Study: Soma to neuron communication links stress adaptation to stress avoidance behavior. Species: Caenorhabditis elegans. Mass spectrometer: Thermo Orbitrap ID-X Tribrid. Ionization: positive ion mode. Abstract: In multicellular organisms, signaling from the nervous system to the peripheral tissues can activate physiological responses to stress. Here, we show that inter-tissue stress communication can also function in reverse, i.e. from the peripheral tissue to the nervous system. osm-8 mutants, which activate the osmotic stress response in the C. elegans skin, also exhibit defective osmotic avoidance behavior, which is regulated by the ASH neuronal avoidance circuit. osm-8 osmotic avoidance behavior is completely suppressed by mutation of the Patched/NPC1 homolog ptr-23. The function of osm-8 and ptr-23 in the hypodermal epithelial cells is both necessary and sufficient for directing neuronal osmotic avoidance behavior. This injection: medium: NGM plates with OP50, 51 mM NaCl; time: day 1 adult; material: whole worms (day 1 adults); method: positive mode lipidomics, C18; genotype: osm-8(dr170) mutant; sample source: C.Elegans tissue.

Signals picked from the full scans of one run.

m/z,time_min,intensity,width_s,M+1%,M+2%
399.1548,0.64,9.7e5,8,-,-
298.0967,0.64,7.7e5,6,-,-
574.2857,0.64,6.4e5,6,-,-
283.1749,0.64,6.0e5,8,-,-
818.3592,0.64,4.5e5,6,-,-
304.1866,0.64,3.3e5,8,-,-
344.2277,0.64,3.3e5,9,-,-
300.2015,0.64,3.2e5,6,-,-
490.2642,0.64,2.9e5,8,-,-
388.2538,0.64,2.7e5,6,-,-
269.1379,0.64,2.5e5,38,-,-
520.2748,0.64,2.2e5,6,-,-
284.2066,0.64,2.1e5,11,-,-
293.2109,0.64,1.6e5,6,-,-
339.2163,0.64,1.5e5,6,-,-
259.1287,0.64,1.5e5,8,-,-
309.1683,0.64,1.3e5,21,-,-
362.1807,0.64,1.2e5,6,-,-
277.1794,0.64,1.1e5,24,-,-
302.1960,0.67,1.0e6,8,20,-
504.2800,0.67,3.4e5,8,-,-
446.2381,0.67,2.7e5,9,-,-
257.1972,0.67,2.3e5,6,-,-
432.2802,0.67,2.1e5,6,-,-
502.2644,0.67,2.0e5,6,-,-
444.3313,0.67,1.8e5,8,-,-
428.3369,0.67,1.7e5,11,-,-
502.2436,0.67,1.4e5,6,-,-
268.1045,0.67,1.2e5,9,-,-
578.3167,0.67,9.7e4,12,-,-
541.3271,0.69,7.4e5,6,36,-
511.2800,0.69,7.0e5,5,-,-
350.1806,0.69,6.3e5,11,-,-
477.3795,0.69,6.2e5,5,-,-
255.2429,0.69,6.1e5,8,-,-
356.2694,0.69,5.8e5,6,-,-
501.2954,0.69,5.4e5,6,43,-
558.3420,0.69,5.2e5,6,-,-
270.2174,0.69,5.0e5,6,-,-
525.2961,0.69,4.3e5,6,-,-
349.1350,0.69,4.1e5,5,-,-
255.2065,0.69,4.0e5,12,-,-
555.3427,0.69,3.7e5,6,-,-
557.3217,0.69,3.6e5,9,-,-
527.3112,0.69,3.2e5,6,-,-
585.3527,0.69,3.0e5,9,-,-
284.2330,0.69,2.4e5,5,-,-
532.3468,0.69,2.3e5,9,-,-
600.3722,0.69,2.1e5,8,-,-
414.2846,0.69,1.9e5,18,-,-
571.3375,0.69,1.9e5,6,-,-
404.3003,0.69,1.7e5,11,-,-
479.3050,0.69,1.7e5,9,-,-
267.2429,0.72,9.0e5,9,-,-
261.1306,0.72,6.1e5,8,-,-
314.1960,0.72,6.1e5,11,-,-
271.2378,0.72,5.4e5,9,-,-
305.1568,0.72,5.3e5,8,-,-
257.2221,0.72,4.8e5,11,-,-
353.1450,0.72,2.8e5,6,-,-
297.2535,0.72,2.6e5,8,-,-
313.2484,0.72,1.1e5,12,-,-
519.1963,0.75,3.4e5,8,-,-
496.3492,0.75,2.9e5,8,-,-
321.1307,0.75,2.4e5,12,-,-
272.2582,0.77,1.0e6,6,-,-
258.2425,0.77,5.2e5,9,-,-
482.2358,0.77,4.7e5,9,-,-
269.2221,0.77,3.9e5,14,-,-
258.1698,0.77,3.6e5,12,-,-
285.2534,0.77,3.6e5,9,-,-
382.2200,0.77,3.3e5,8,-,-
259.1520,0.77,3.0e5,12,-,-
283.2378,0.77,2.7e5,12,-,-
299.2691,0.77,2.3e5,6,-,-
367.1723,0.77,1.9e5,11,-,-
425.2144,0.77,1.9e5,9,-,-
287.2691,0.77,1.8e5,9,-,-
293.1357,0.77,1.4e5,12,-,-
399.1987,0.77,1.3e5,12,-,-
529.3844,0.80,1.0e6,8,33,-
724.5102,0.80,9.7e5,6,36,-
284.1854,0.80,9.6e5,8,-,-
317.2095,0.80,9.0e5,6,-,-
300.2167,0.80,7.9e5,6,-,-
353.2180,0.80,7.7e5,8,-,-
602.3683,0.80,6.8e5,9,-,-
274.2375,0.80,3.8e5,15,-,-
259.2014,0.80,3.1e5,11,-,-
340.7457,0.80,3.1e5,9,-,-
265.1959,0.80,3.1e5,6,-,-
483.3427,0.80,2.3e5,18,-,-
253.1909,0.80,2.0e5,17,-,-
282.2426,0.80,1.7e5,14,-,-
299.2327,0.80,1.5e5,18,-,-
362.2535,0.82,8.9e5,8,-,-
278.1854,0.82,8.4e5,9,47,-
372.2742,0.82,7.0e5,8,-,-
273.1669,0.82,7.0e5,9,-,-
256.2269,0.82,5.8e5,14,-,-
536.3804,0.82,5.3e5,6,-,-
298.2010,0.82,5.1e5,11,-,-
326.3052,0.82,4.6e5,5,-,-
386.2899,0.82,4.5e5,9,-,-
374.2533,0.82,4.3e5,9,-,-
322.2118,0.82,4.0e5,6,-,-
284.2582,0.82,3.3e5,12,-,-
260.1854,0.82,3.3e5,11,-,-
284.2219,0.82,2.9e5,8,-,-
342.2272,0.82,2.9e5,14,-,-
282.1698,0.82,2.6e5,5,-,-
271.2014,0.82,2.2e5,12,-,-
281.2585,0.82,2.1e5,12,-,-
257.1855,0.82,1.6e5,18,-,-
282.2061,0.82,1.4e5,14,-,-
307.1896,0.82,1.2e5,14,-,-
270.1698,0.82,1.2e5,12,-,-
610.3804,0.85,6.2e5,9,-,-
266.2324,0.85,5.2e5,14,-,-
294.1696,0.85,4.6e5,8,-,-
316.2477,0.85,3.7e5,18,-,-
299.1851,0.85,3.2e5,23,-,-
297.1419,0.85,3.1e5,9,-,-
266.2113,0.85,3.0e5,6,-,-
288.2167,0.85,3.0e5,15,-,-
254.2113,0.85,2.6e5,20,-,-
266.1748,0.85,2.2e5,20,-,-
252.1956,0.85,2.1e5,26,-,-
252.2320,0.85,1.8e5,11,-,-
282.2789,0.85,1.7e5,8,-,-
281.2221,0.85,1.5e5,11,-,-
268.1905,0.85,1.5e5,14,-,-
398.2897,0.85,1.4e5,14,-,-
275.2327,0.85,1.2e5,11,-,-
743.4321,0.87,9.5e5,9,34,-
456.7929,0.87,4.7e5,8,60,-
406.7849,0.87,4.6e5,11,-,-
302.2324,0.87,3.8e5,12,-,-
256.1905,0.87,3.6e5,14,-,-
251.1641,0.87,3.3e5,14,-,-
300.2531,0.87,3.2e5,34,-,-
289.2484,0.87,3.2e5,6,-,-
286.2375,0.87,3.1e5,21,-,-
274.2011,0.87,3.1e5,12,-,-
372.2196,0.87,3.0e5,9,-,-
274.1648,0.87,2.6e5,18,-,-
374.2899,0.87,2.0e5,26,-,-
379.2159,0.87,1.9e5,15,-,-
326.2687,0.87,1.9e5,15,-,-
444.3314,0.87,1.8e5,11,-,-
322.2010,0.87,1.8e5,15,-,-
312.2166,0.87,1.5e5,12,-,-
253.1797,0.90,6.7e5,17,-,-
255.1590,0.90,4.7e5,14,-,-
306.2062,0.90,4.4e5,12,-,-
409.2807,0.90,4.4e5,5,-,-
293.2109,0.90,3.8e5,38,-,-
271.1902,0.90,3.8e5,21,-,-
256.2086,0.90,3.5e5,11,-,-
358.2949,0.90,2.8e5,12,-,-
257.1746,0.90,2.6e5,15,-,-
325.2007,0.90,2.3e5,17,-,-
486.3167,0.90,2.1e5,6,-,-
388.2331,0.90,2.0e5,15,-,-
287.1851,0.90,1.8e5,11,-,-
486.3056,0.90,1.8e5,8,-,-
346.1858,0.90,1.6e5,12,-,-
369.2270,0.90,1.5e5,18,-,-
326.2322,0.90,1.2e5,23,-,-
430.2796,0.90,1.2e5,11,-,-
422.2742,0.90,1.1e5,9,-,-
434.7797,0.92,9.0e5,14,57,-
270.2425,0.92,8.3e5,11,-,-
272.2218,0.92,6.6e5,20,-,-
499.3738,0.92,5.6e5,11,-,-
297.2059,0.92,4.5e5,18,-,-
250.1801,0.92,4.2e5,8,-,-
267.1953,0.92,3.9e5,26,-,-
328.2116,0.92,3.8e5,20,-,-
264.1956,0.92,3.8e5,26,-,-
325.2371,0.92,3.2e5,55,-,-
281.1745,0.92,3.1e5,31,-,-
279.1954,0.92,3.0e5,20,-,-
328.2480,0.92,2.9e5,23,-,-
318.2636,0.92,2.3e5,17,-,-
430.3162,0.92,2.2e5,9,-,-
298.2375,0.92,2.0e5,18,-,-
384.2744,0.92,1.9e5,14,-,-
436.2534,0.92,1.8e5,17,-,-
312.2532,0.92,1.7e5,23,-,-
394.2437,0.92,1.7e5,11,-,-
382.2584,0.92,1.5e5,9,-,-
280.1901,0.92,1.4e5,12,-,-
386.3262,0.92,1.4e5,11,-,-
292.1753,0.92,1.3e5,14,-,-
315.1798,0.92,1.3e5,11,-,-
383.2423,0.92,1.2e5,11,-,-
316.2381,0.95,5.7e5,11,-,-
598.3736,0.95,5.5e5,8,-,-
730.4422,0.95,4.3e5,6,-,-
379.2700,0.95,3.7e5,8,-,-
868.5513,0.95,3.7e5,9,-,-
253.1433,0.95,2.9e5,23,-,-
337.2371,0.95,2.6e5,21,-,-
311.2214,0.95,2.5e5,17,-,-
400.3052,0.95,2.4e5,12,-,-
285.2058,0.95,2.2e5,31,-,-
812.5624,0.95,2.0e5,12,-,-
332.1703,0.95,2.0e5,14,-,-
255.1226,0.95,1.7e5,12,-,-
357.0490,0.95,1.7e5,9,-,-
350.2172,0.95,1.6e5,12,-,-
370.2586,0.95,1.5e5,26,-,-
428.3003,0.95,1.3e5,8,-,-
339.2893,0.95,1.2e5,15,-,-
263.1641,0.95,1.1e5,17,-,-
288.2531,0.97,7.3e5,15,-,-
605.2854,0.97,5.6e5,6,-,-
262.2011,0.97,4.8e5,9,-,-
321.2422,0.97,3.6e5,17,-,-
267.1590,0.97,3.4e5,193,-,-
265.1909,0.97,2.2e5,8,-,-
650.4123,0.97,2.2e5,6,-,-
428.2272,0.97,2.0e5,8,-,-
355.2842,0.97,1.6e5,14,-,-
341.2321,0.97,1.5e5,11,-,-
491.7962,0.97,1.3e5,8,-,-
574.2854,1.00,9.6e5,9,38,-
621.3717,1.00,5.7e5,9,47,-
467.2500,1.00,4.9e5,11,-,-
698.3896,1.00,4.8e5,11,-,-
368.3522,1.00,3.9e5,5,-,-
440.2113,1.00,3.0e5,8,-,-
309.2058,1.00,2.9e5,61,-,-
257.2109,1.00,2.6e5,17,-,-
351.2527,1.00,2.6e5,14,-,-
352.2328,1.00,2.3e5,11,-,-
314.2688,1.00,1.8e5,21,-,-
369.2630,1.00,1.8e5,12,-,-
386.1808,1.00,1.7e5,8,-,-
369.1888,1.00,1.5e5,12,-,-
414.2483,1.00,1.3e5,11,-,-
366.2482,1.00,1.2e5,15,-,-
360.2742,1.00,1.2e5,11,-,-
255.1953,1.03,9.5e5,17,20,-
295.1536,1.03,5.0e5,12,-,-
419.3011,1.03,3.9e5,9,-,-
339.2527,1.03,3.8e5,18,-,-
304.1753,1.03,2.9e5,11,-,-
330.2637,1.03,2.6e5,38,-,-
323.2213,1.03,2.1e5,17,-,-
264.1593,1.03,1.9e5,6,-,-
279.0932,1.03,1.8e5,8,-,-
408.2586,1.03,1.8e5,15,-,-
263.2004,1.03,1.7e5,9,-,-
402.3212,1.03,1.5e5,14,-,-
398.2408,1.05,7.1e5,9,-,-
269.2109,1.05,5.4e5,18,-,-
324.3259,1.05,4.5e5,8,-,-
317.1358,1.05,4.4e5,12,-,-
328.2845,1.05,3.6e5,12,-,-
912.5779,1.05,3.3e5,12,-,-
301.1644,1.05,1.9e5,14,-,-
440.3372,1.05,1.7e5,8,-,-
504.8493,1.08,8.7e5,14,33,-
452.2254,1.08,5.8e5,11,-,-
434.3117,1.08,4.3e5,9,-,-
340.2116,1.08,3.4e5,14,-,-
572.3576,1.08,2.8e5,14,-,-
353.2320,1.08,2.1e5,28,-,-
272.1491,1.08,2.1e5,17,-,-
339.2162,1.08,1.6e5,17,-,-
504.3476,1.10,6.7e5,15,43,-
439.1992,1.10,6.5e5,23,-,-
467.3477,1.10,6.5e5,15,-,-
502.2645,1.10,5.8e5,11,-,-
501.2954,1.10,5.8e5,20,-,-
281.2109,1.10,4.7e5,21,-,-
520.2749,1.10,4.7e5,8,-,-
731.3398,1.10,4.1e5,9,-,-
446.2377,1.10,3.9e5,15,-,-
812.4454,1.10,3.6e5,9,-,-
435.3329,1.10,3.5e5,9,-,-
485.2376,1.10,3.4e5,6,-,-
342.2999,1.10,1.8e5,34,-,-
699.4064,1.10,1.7e5,12,-,-
263.1277,1.10,1.7e5,31,-,-
340.2480,1.13,7.8e5,6,-,-
356.2431,1.13,3.2e5,12,-,-
502.2791,1.13,2.6e5,26,-,-
507.2196,1.13,2.4e5,11,-,-
442.3523,1.13,1.9e5,35,-,-
383.2785,1.13,1.6e5,20,-,-
415.1824,1.15,7.4e5,9,-,-
358.2221,1.15,7.2e5,11,-,-
453.2090,1.15,5.0e5,15,-,-
818.3589,1.15,4.5e5,8,-,-
464.3019,1.15,3.5e5,12,-,-
414.9823,1.15,3.2e5,15,-,-
415.1606,1.15,3.2e5,11,-,-
295.1902,1.15,3.0e5,60,-,-
463.8012,1.15,3.0e5,15,-,-
344.2793,1.15,2.7e5,15,-,-
431.2058,1.15,2.6e5,23,-,-
335.2577,1.15,2.5e5,21,-,-
516.3185,1.15,1.9e5,23,-,-
545.3216,1.18,9.6e5,18,43,-
356.2793,1.18,7.7e5,9,-,-
416.1962,1.18,7.3e5,12,-,-
472.2688,1.18,6.2e5,9,-,-
435.1981,1.18,6.2e5,11,-,-
269.1746,1.18,6.0e5,11,-,-
283.2266,1.18,4.8e5,27,-,-
268.2268,1.18,4.2e5,17,-,-
297.1330,1.18,4.0e5,17,-,-
513.1793,1.18,3.1e5,17,-,-
327.2165,1.18,2.3e5,20,-,-
299.2214,1.18,2.1e5,26,-,-
415.1876,1.20,1.0e6,15,-,-
531.1522,1.20,7.2e5,15,-,-
279.1224,1.20,7.0e5,14,-,-
277.1068,1.20,6.4e5,14,-,-
432.2126,1.20,5.9e5,17,-,-
250.1183,1.20,4.6e5,9,-,-
341.1954,1.20,4.5e5,8,-,-
415.1663,1.20,4.2e5,8,-,-
530.3433,1.20,3.8e5,8,-,-
463.2773,1.20,3.7e5,20,-,-
415.4374,1.20,3.5e5,14,-,-
353.2683,1.20,2.7e5,50,-,-
340.2842,1.20,2.1e5,31,-,-
945.3566,1.20,1.9e5,9,-,-
448.2331,1.20,1.9e5,20,-,-
458.2744,1.23,3.5e5,20,-,-
476.2638,1.23,3.3e5,15,-,-
406.2583,1.23,3.0e5,9,-,-
334.2374,1.26,4.6e5,6,-,-
279.2317,1.26,2.6e5,73,-,-
313.2372,1.26,2.2e5,73,-,-
328.2480,1.26,1.3e5,24,-,-
283.1901,1.28,5.9e5,18,-,-
271.1902,1.28,1.9e5,49,-,-
279.1955,1.28,1.8e5,32,-,-
757.4477,1.31,3.2e5,21,64,-
293.2473,1.31,3.0e5,21,-,-
404.2193,1.31,2.1e5,6,-,-
342.2637,1.31,1.5e5,21,-,-
428.3367,1.31,1.5e5,47,-,-
265.1798,1.31,1.3e5,47,-,-
299.1851,1.31,1.3e5,148,-,-
254.2112,1.31,1.3e5,6,-,-
398.2989,1.31,1.1e5,12,-,-
277.1798,1.31,1.0e5,50,-,-
293.1747,1.31,1.0e5,21,-,-
343.2840,1.31,1.0e5,9,-,-
307.2265,1.33,5.1e5,14,-,-
513.8087,1.33,4.0e5,21,61,-
409.1747,1.33,2.2e5,6,-,-
289.2160,1.33,1.8e5,11,-,-
365.2683,1.33,1.7e5,29,-,-
548.3737,1.33,1.7e5,17,-,-
253.1435,1.33,1.6e5,180,-,-
474.2957,1.33,1.6e5,15,-,-
377.3045,1.33,1.5e5,15,-,-
277.2161,1.33,1.5e5,47,-,-
426.3576,1.33,1.4e5,41,-,-
346.2586,1.33,1.3e5,44,-,-
313.1635,1.33,1.3e5,145,-,-
342.2273,1.33,1.3e5,50,-,-
399.2374,1.33,1.1e5,47,-,-
642.4404,1.33,1.1e5,6,-,-
412.3056,1.33,1.0e5,24,-,-
743.4319,1.36,6.3e5,8,40,-
265.2160,1.36,4.3e5,15,-,-
504.2798,1.36,2.6e5,9,-,-
300.1804,1.36,2.3e5,49,-,-
285.1695,1.36,2.3e5,222,-,-
1026.6100,1.36,2.2e5,20,64,-
255.1227,1.36,2.1e5,53,-,-
358.2949,1.36,1.8e5,21,-,-
337.2370,1.36,1.5e5,20,-,-
413.1958,1.36,1.3e5,23,-,-
280.9540,1.36,1.2e5,46,-,-
322.1799,1.36,1.1e5,9,-,-
439.2297,1.36,9.6e4,116,-,-
274.1647,1.38,3.0e5,496,-,-
430.2696,1.38,2.4e5,14,-,-
611.3898,1.38,2.1e5,11,-,-
272.1491,1.38,2.0e5,321,-,-
402.2847,1.38,1.8e5,47,-,-
311.1853,1.38,1.8e5,55,-,-
372.2379,1.38,1.7e5,46,-,-
409.3310,1.38,1.6e5,27,-,-
329.1957,1.38,1.6e5,52,-,-
291.2317,1.38,1.5e5,18,-,-
278.1597,1.38,1.3e5,55,-,-
266.2113,1.38,1.2e5,11,-,-
636.3593,1.38,1.2e5,8,-,-
370.2950,1.41,2.3e5,20,-,-
342.3000,1.41,1.9e5,43,-,-
